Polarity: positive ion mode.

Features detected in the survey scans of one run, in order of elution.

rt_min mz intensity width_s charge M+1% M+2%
6.42 629.310 8.8e3 3 1 31 -
6.42 527.241 7.1e3 3 2 49 -
6.42 366.174 6.5e3 4 - - -
6.42 572.374 4.7e3 3 - - -
6.43 518.759 2.9e4 3 - - -
6.43 510.269 1.7e4 3 2 66 -
6.43 261.630 8.1e3 3 2 30 -
6.43 316.232 4.0e3 4 - - -
6.43 487.728 3.8e3 4 2 56 -
6.43 768.890 3.7e3 3 2 73 -
6.43 536.228 2.1e4 4 - - -
6.43 475.435 1.3e4 3 - - -
6.43 252.643 1.2e4 4 2 19 -
6.43 485.777 1.2e4 4 - - -
6.43 749.914 1.1e4 2 2 96 -
6.43 989.565 6.2e3 2 2 120 -
6.43 492.802 5.8e3 3 - - -
6.43 766.891 5.0e3 3 2 78 -
6.44 480.929 3.2e4 2 - - -
6.44 483.135 1.7e4 2 - - -
6.44 954.509 1.7e4 3 - - -
6.44 998.054 1.7e4 3 1 26 -
6.44 499.512 1.5e4 2 - - -
6.44 936.498 1.5e4 3 1 48 30
6.44 500.785 1.3e4 2 - - -
6.44 485.883 1.3e4 3 - - -
6.44 538.225 8.5e3 5 - - -
6.44 265.253 8.1e3 4 - - -
6.44 525.739 5.0e3 4 - - -
6.44 978.574 4.5e3 2 1 50 -
6.44 893.456 3.8e3 3 - - -
6.44 997.869 6.7e3 2 - - -
6.44 339.623 6.6e3 2 - - -
6.44 784.581 5.3e3 8 - - -
6.44 771.447 4.8e3 3 - - -
6.44 959.919 3.9e3 2 - - -
6.44 911.465 3.8e3 3 - - -
6.44 508.269 3.6e3 2 - - -
6.45 512.316 2.6e4 3 2 65 -
6.45 419.253 1.9e4 4 - - -
6.45 778.927 1.5e4 3 2 76 -
6.45 539.277 9.2e3 3 2 50 -
6.45 372.345 6.2e3 3 1 27 -
6.45 498.780 5.7e3 3 - - -
6.45 531.289 5.1e3 3 - - -
6.45 512.816 1.7e4 3 2 51 -
6.45 529.292 7.7e3 3 2 55 -
6.45 489.776 6.6e3 4 2 62 -
6.45 498.788 5.2e3 3 - - -
6.45 529.791 3.8e3 3 2 45 -
6.46 426.731 2.3e4 2 - - -
6.46 912.494 8.5e3 3 - - -
6.46 976.553 7.2e3 3 - - -
6.46 422.299 5.7e3 4 - - -
6.46 958.570 3.7e3 3 - - -
6.46 470.287 2.5e4 2 2 61 -
6.46 737.403 1.4e4 2 - - -
6.46 894.488 9.4e3 3 1 46 -
6.46 476.374 8.4e3 2 1 33 -
6.46 973.513 6.0e3 3 1 51 -
6.46 969.070 3.7e3 2 1 43 -
6.47 281.659 2.1e4 5 - - -
6.47 497.249 1.9e4 5 2 48 -
6.47 757.921 1.7e4 2 - - -
6.47 939.564 1.7e4 3 1 56 27
6.47 738.945 1.0e4 2 2 71 -
6.47 947.708 3.8e3 2 1 56 -
6.47 525.573 3.6e3 1 - - -
6.47 625.454 2.9e4 3 1 29 7
6.47 184.073 2.5e4 4 1 7 -
6.47 526.887 1.8e4 3 - - -
6.47 486.270 7.8e3 10 - - -
6.47 533.843 7.6e3 3 - - -
6.47 759.976 7.4e3 2 - - -
6.47 802.002 6.2e3 3 2 94 -
6.47 240.099 5.9e3 5 - - -
6.47 288.638 4.0e3 5 - - -
6.47 696.916 3.8e3 3 2 67 -
6.47 550.319 3.7e3 3 2 57 -
6.48 477.778 1.1e4 3 - - -
6.48 715.894 9.9e3 4 2 78 -
6.48 956.051 7.3e3 3 - - -
6.48 282.652 7.2e3 4 2 31 -
6.48 533.344 6.0e3 2 - - -
6.48 770.956 5.4e3 4 1 48 -
6.48 934.533 5.0e3 3 2 102 -
6.48 399.229 4.4e3 3 - - -
6.48 155.010 3.9e3 4 - - -
6.48 916.060 3.8e3 3 - - -
6.48 491.812 2.0e4 3 2 58 -
6.48 438.893 2.0e4 2 - - -
6.48 440.996 1.8e4 2 - - -
6.48 395.255 1.6e4 4 1 18 -
6.48 897.556 1.3e4 3 1 54 -
6.48 441.193 1.1e4 1 - - -
6.48 660.532 9.7e3 3 1 42 -
6.48 694.894 9.2e3 3 2 78 -
6.48 728.929 7.3e3 3 2 88 -
6.48 852.479 6.6e3 3 1 45 -
6.48 709.953 6.3e3 3 2 82 -
